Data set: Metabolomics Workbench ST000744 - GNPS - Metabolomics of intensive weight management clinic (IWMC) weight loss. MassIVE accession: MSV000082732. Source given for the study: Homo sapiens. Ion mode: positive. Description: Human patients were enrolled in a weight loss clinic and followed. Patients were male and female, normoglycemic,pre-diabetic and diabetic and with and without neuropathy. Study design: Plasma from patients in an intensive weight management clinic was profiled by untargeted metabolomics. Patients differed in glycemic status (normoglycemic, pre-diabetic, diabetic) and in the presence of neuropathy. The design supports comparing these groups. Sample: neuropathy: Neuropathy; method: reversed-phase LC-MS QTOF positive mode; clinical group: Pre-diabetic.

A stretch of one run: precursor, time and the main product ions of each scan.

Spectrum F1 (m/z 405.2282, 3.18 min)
mz,intensity
323.2280,999
341.2421,73
345.2162,58
364.2510,67
405.2305,294

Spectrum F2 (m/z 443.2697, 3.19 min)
mz,intensity
309.2104,473
323.2267,999
324.2311,31
341.2390,44
383.2522,252

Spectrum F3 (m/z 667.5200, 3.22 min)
mz,intensity
301.1417,7
309.2121,159
323.2278,118
341.2370,11
370.3492,6
383.2494,30
383.2829,5
415.2707,6
431.3916,7
607.4991,148
649.5208,6
667.5215,999

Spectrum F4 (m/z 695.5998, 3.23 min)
mz,intensity
59.0635,37
350.3085,111
351.3105,999
580.5442,260
635.4118,32
635.4384,69
635.4843,66
695.6026,414

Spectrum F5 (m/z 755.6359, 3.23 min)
mz,intensity
59.0636,551
165.0884,122
329.2560,86
365.1502,241
411.2520,984
471.3348,274
635.4160,239
695.3538,666
695.4152,416
695.4656,999
695.5093,815
695.5433,624
695.5566,167

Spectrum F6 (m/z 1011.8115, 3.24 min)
mz,intensity
309.2128,37
653.5319,41
667.3655,23
667.5267,671
727.3624,24
727.4087,27
727.4404,46
727.5269,114
727.5498,36
929.7085,30
951.6000,111
951.6370,323
951.6840,105
951.7480,34
1011.8148,999

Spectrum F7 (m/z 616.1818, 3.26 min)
mz,intensity
119.0859,19
245.2307,21
263.2421,26
281.2463,27
301.2612,19
320.2204,19
498.1651,30
539.2717,31
539.3094,19
556.2654,19
557.1370,22
557.1677,149
563.5075,51
581.5072,65
599.3629,20
599.4995,33
599.5261,65
616.1762,999

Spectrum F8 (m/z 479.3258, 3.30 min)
mz,intensity
59.0628,233
88.1123,901
89.1163,188
479.3280,999

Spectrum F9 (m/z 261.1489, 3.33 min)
mz,intensity
71.9507,70
98.9759,999
99.9786,232
140.0029,287
141.0057,146
142.0378,98
158.9900,52
159.0055,69
159.0317,276
159.9993,242
201.0287,116
201.0578,330

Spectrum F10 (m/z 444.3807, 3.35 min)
mz,intensity
59.0616,503
71.0903,132
88.1100,84
135.1140,35
139.1118,70
185.1164,102
310.2182,158
315.2466,53
323.2204,134
324.2279,463
324.2505,54
377.3051,58
391.3688,89
395.3613,223
427.3103,278
427.3582,62
427.3829,216
444.3799,999

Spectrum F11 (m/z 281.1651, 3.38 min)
mz,intensity
121.0286,38
122.0324,53
149.0233,601
150.0266,800
151.0278,999
205.0846,30
206.0906,80
207.0921,198
281.1666,224

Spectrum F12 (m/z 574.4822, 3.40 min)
mz,intensity
149.0233,560
205.0851,347
277.2177,123
279.1602,999
279.2334,118
296.1853,47
473.3625,53
521.4353,86
539.4464,95
557.4624,499
574.4744,851

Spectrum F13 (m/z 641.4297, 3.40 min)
mz,intensity
203.1421,42
219.1732,956
301.1331,55
301.1496,73
363.2520,206
363.2743,36
606.5191,29
624.3978,70
641.4290,999

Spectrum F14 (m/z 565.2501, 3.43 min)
mz,intensity
59.0655,15
159.0732,14
215.1389,33
223.0491,91
241.0678,11
271.2042,19
279.1127,45
321.0238,13
335.1656,10
335.1879,11
377.0860,22
425.3187,11
453.1259,89
509.1842,250
509.2260,22
547.4779,28
548.3177,35
565.2490,999

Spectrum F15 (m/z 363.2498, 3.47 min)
mz,intensity
57.0717,16
59.0628,14
81.0706,12
95.0874,14
149.0181,17
149.0255,28
169.1269,24
185.1139,13
242.9521,50
242.9873,22
251.0461,121
251.1234,29
300.1702,16
328.2879,25
346.0252,56
346.2696,77
346.2967,17
363.2549,999

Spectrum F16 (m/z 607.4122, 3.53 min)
mz,intensity
59.0604,24
165.0897,250
205.1189,10
217.1071,25
329.2442,16
413.2687,8
429.3776,63
547.2501,11
547.3162,9
563.2772,20
589.4895,12
607.4156,999

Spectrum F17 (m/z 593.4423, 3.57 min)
mz,intensity
89.0601,28
133.0862,55
177.1122,36
221.1399,19
265.1650,10
279.2313,11
309.1979,8
341.3412,22
385.3694,11
450.2753,16
458.7862,18
558.4572,12
576.3506,11
576.4739,13
584.9299,190
585.4348,27
591.5607,16
593.4440,999

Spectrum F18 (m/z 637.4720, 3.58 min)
mz,intensity
59.0640,28
133.0843,20
177.1131,16
221.1426,13
301.1433,19
337.0215,26
393.0835,30
525.1779,78
577.2446,23
577.2567,15
581.2503,191
601.4084,56
601.4620,22
619.5667,10
628.9446,16
628.9624,42
629.4562,13
637.4633,999

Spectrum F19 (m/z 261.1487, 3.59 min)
mz,intensity
55.0560,85
59.0598,88
98.9762,999
99.9802,172
102.1241,116
128.9587,33
139.9988,68
140.0093,170
141.0041,119
158.9949,253
159.0064,109
159.0336,109
184.0972,78
201.0178,163
261.1478,139

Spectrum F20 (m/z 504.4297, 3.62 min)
mz,intensity
59.0629,36
149.0197,34
164.0807,44
165.0915,70
205.1202,37
391.2891,58
428.3658,999
446.3770,614
469.3518,69
504.4272,580

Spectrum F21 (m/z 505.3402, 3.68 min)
mz,intensity
59.0624,137
89.0606,77
133.0854,161
177.1109,83
221.1416,46
341.3410,51
362.2256,102
370.7307,103
385.3697,50
392.2879,36
429.3656,118
447.3687,58
447.3874,144
488.3563,57
496.8778,854
497.3817,37
503.3238,67
505.3440,999

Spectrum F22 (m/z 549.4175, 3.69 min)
mz,intensity
89.0603,43
133.0852,57
177.1098,44
199.1247,14
317.1083,43
341.3384,18
353.2219,17
406.2484,21
414.7638,27
489.2530,123
532.2698,16
532.2906,16
532.3846,15
532.4380,16
540.9055,323
541.4163,14
547.6707,16
549.4172,999

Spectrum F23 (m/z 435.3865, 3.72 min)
mz,intensity
59.0587,18
69.0693,11
88.1139,12
109.1025,13
157.0823,34
375.2809,19
417.3713,80
417.3851,20
418.1624,7
418.1884,7
435.3818,999

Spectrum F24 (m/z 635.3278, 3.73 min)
mz,intensity
163.1099,17
219.1731,34
223.0470,11
241.1904,6
271.2029,10
279.1190,19
305.0222,9
335.1772,10
361.0954,24
411.0807,5
417.1496,9
467.1391,60
523.2022,145
579.2614,145
633.2994,11
635.3266,999

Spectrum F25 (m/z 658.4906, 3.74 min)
mz,intensity
133.0647,11
177.0915,180
268.1124,10
319.1943,6
459.2499,10
459.2649,23
536.7434,6
560.3917,6
567.3610,15
598.3956,10
598.4133,8
598.4313,33
617.1804,7
623.4899,42
641.4000,7
641.4455,7
641.4697,16
658.4930,999

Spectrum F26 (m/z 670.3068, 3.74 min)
mz,intensity
385.1735,30
409.0683,33
541.1635,43
597.2236,145
653.2849,999
653.3627,101
653.3865,64
670.3083,263

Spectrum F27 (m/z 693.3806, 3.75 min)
mz,intensity
59.0619,27
301.1391,44
302.1450,38
303.1346,8
303.1502,11
413.2681,60
414.2726,169
415.2750,123
633.2838,6
633.3381,6
635.3234,9
676.4117,6
693.3880,999

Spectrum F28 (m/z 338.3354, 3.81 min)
mz,intensity
59.0620,684
60.0652,204
60.0813,141
101.0584,26
122.1039,21
149.0230,77
171.1516,34
205.0979,37
254.1650,41
256.2609,139
279.1605,75
303.1899,22
303.2882,67
303.2991,34
321.2670,23
321.3025,225
321.3227,132
338.3389,999

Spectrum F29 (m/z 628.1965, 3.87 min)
mz,intensity
207.0331,57
223.0635,232
241.0705,32
266.9987,167
281.0505,171
297.0818,76
341.0193,159
355.0709,851
371.1018,999
429.0895,155
445.1210,266
593.1606,73
611.1740,63
628.1946,833

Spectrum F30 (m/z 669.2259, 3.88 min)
mz,intensity
59.0619,139
219.1742,11
279.0904,21
279.1544,13
391.3166,17
413.2645,14
413.2808,15
596.3766,16
606.9828,14
609.2208,16
609.2643,12
625.2187,10
633.3733,10
637.5539,10
652.3611,20
652.4585,15
667.1223,22
669.2219,999

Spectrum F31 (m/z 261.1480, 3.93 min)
mz,intensity
98.9757,999
99.9785,298
140.0009,279
141.0003,194
141.0104,108
142.0353,120
158.9958,218
159.0260,73
159.9946,340
160.0337,210
200.9334,41
201.0294,102
201.0648,218
202.9109,41
219.0998,64
220.0839,43
226.1514,43
244.1823,45

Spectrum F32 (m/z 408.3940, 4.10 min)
mz,intensity
149.0230,999
167.0332,133
261.1498,38
279.1609,87
391.2868,603

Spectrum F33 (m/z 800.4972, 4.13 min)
mz,intensity
149.0238,119
150.0247,34
167.0326,35
168.0363,25
184.0771,26
279.1592,42
391.2857,273
392.2919,376
393.2910,308
409.2663,42
409.3190,19
410.2837,39
413.2672,24
430.2426,30
725.4962,25
738.9246,18
765.5530,18
800.5081,999

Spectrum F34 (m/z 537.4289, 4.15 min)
mz,intensity
59.0623,126
129.0574,9
146.1511,5
225.1081,7
281.0640,6
305.0361,8
385.3074,13
416.0464,7
433.2921,9
477.3043,11
477.3255,17
477.3506,12
479.3651,10
501.4235,8
519.3511,5
535.7250,5
537.4223,999

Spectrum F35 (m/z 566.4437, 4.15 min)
mz,intensity
88.1136,70
369.3512,999
566.4398,309

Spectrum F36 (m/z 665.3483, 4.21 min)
mz,intensity
119.0851,169
131.0842,31
133.0640,134
235.1479,67
237.1645,276
251.1329,35
279.1212,76
307.1226,35
411.1797,154
413.1993,30
429.1904,63
441.1927,56
531.2733,27
545.2529,40
603.4350,41
605.4164,42
605.4451,49
665.3470,999

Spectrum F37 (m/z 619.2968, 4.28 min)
mz,intensity
117.0079,17
339.2484,8
361.1470,7
361.1658,6
417.2226,7
473.2741,11
519.2611,7
533.2286,12
563.2150,8
563.2360,20
563.2656,11
575.2504,6
589.2877,130
601.5234,6
619.2977,999

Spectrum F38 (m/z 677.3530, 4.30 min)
mz,intensity
59.0617,66
184.0707,21
286.1709,22
398.3014,22
413.2731,20
538.3941,19
543.4000,19
579.5403,60
616.1962,37
617.1804,510
617.3421,35
617.3810,48
617.4360,124
619.4031,23
619.4481,16
639.4423,32
641.3928,64
677.3568,999

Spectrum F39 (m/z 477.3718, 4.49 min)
mz,intensity
59.0626,35
193.0430,33
213.1624,36
215.1403,77
223.0509,111
271.2033,89
279.1151,216
305.0348,115
335.1786,376
361.0986,269
376.2896,107
417.1583,999
436.3130,254
477.3708,131

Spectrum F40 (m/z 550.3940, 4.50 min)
mz,intensity
137.0937,28
165.0904,732
429.3739,327
470.3603,28
550.4017,999

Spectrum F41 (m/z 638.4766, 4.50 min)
mz,intensity
301.1413,730
360.3252,56
509.1845,42
621.3127,999
638.4774,173

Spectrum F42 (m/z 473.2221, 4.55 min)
mz,intensity
147.0205,176
147.1178,40
165.0309,74
210.9921,54
229.0033,76
305.0355,86
361.0984,199
417.1608,999
473.2238,429

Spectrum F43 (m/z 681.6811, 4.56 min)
mz,intensity
335.1773,31
344.3518,102
509.1884,120
565.2523,84
621.3163,999
622.3140,41
681.6904,43

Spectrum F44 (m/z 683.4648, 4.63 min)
mz,intensity
510.1909,95
511.1917,140
566.2531,59
567.2542,149
621.3116,41
622.3131,192
623.3194,999

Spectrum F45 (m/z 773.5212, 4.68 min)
mz,intensity
153.1376,182
184.0733,321
191.1425,252
219.1756,999
622.3137,78
639.3559,67
755.5775,43
756.4971,254

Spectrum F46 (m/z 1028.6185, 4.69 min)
mz,intensity
509.1867,38
565.2515,64
621.3113,999
638.3375,474
1028.6169,198

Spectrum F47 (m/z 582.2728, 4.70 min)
mz,intensity
223.0487,33
335.1783,45
413.3245,204
431.3343,246
453.1228,50
509.1871,239
565.2464,999
565.4109,187
582.2683,192

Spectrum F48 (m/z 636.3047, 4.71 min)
mz,intensity
337.1641,135
509.1993,41
565.2279,153
565.2526,44
565.2844,87
583.5065,89
619.2925,556
619.3434,137
619.4489,137
621.3164,999
622.3063,229
636.3096,139

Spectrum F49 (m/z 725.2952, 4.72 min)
mz,intensity
622.3134,47
624.3237,101
643.2914,999
684.2398,82
725.2896,481

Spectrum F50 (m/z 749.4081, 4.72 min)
mz,intensity
87.0561,97
129.1011,519
129.1408,18
184.0733,97
565.2461,54
621.3101,54
621.3376,21
622.3486,21
629.3080,46
643.2470,16
643.2949,327
708.2426,55
749.4075,999

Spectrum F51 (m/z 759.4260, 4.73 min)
mz,intensity
139.1234,677
184.0738,999
185.0747,179
299.7883,42
643.2668,46
643.2917,304
757.1614,168
759.4271,963

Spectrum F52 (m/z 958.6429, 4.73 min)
mz,intensity
338.3419,210
509.1862,78
565.2476,99
621.3109,999
958.6458,852

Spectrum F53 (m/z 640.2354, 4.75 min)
mz,intensity
336.1815,34
454.1273,41
455.1305,47
510.1905,127
511.1930,212
566.2529,68
567.2562,226
622.3157,70
623.3182,999

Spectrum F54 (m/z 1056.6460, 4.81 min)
mz,intensity
419.3130,53
565.2421,66
621.3121,999
638.3422,389
653.3444,51
666.3690,38
1056.6530,272

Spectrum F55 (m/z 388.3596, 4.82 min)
mz,intensity
57.0707,17
101.0592,32
105.0720,85
111.0464,77
113.1338,17
122.0971,40
129.0555,327
133.0850,23
147.0632,91
241.1793,100
259.1916,150
301.1417,29
328.0781,18
370.3769,35
371.1938,19
371.2242,131
371.3132,529
388.3586,999

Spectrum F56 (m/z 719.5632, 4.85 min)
mz,intensity
184.0734,260
301.1416,35
441.2978,130
447.3294,9
465.3474,195
701.5614,45
719.5701,999

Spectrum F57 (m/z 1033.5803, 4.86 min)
mz,intensity
413.2681,603
643.2938,425
1033.5771,999

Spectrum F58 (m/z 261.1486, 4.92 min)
mz,intensity
71.9530,70
98.9751,999
99.9796,235
139.9997,177
141.0045,110
142.0421,74
144.9270,75
158.9968,244
159.0318,303
159.9979,111
160.0331,180
178.0644,83
200.0140,73
201.0256,99
201.0638,198
201.0788,77
226.1451,128
244.1998,161

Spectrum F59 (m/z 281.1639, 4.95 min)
mz,intensity
121.0296,36
122.0324,45
123.0331,36
149.0229,536
150.0271,680
151.0277,999
205.0856,34
206.0889,70
207.0916,200
281.1662,247

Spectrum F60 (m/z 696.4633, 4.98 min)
mz,intensity
59.0604,31
74.0963,35
581.5401,999
661.5403,52
696.4719,460
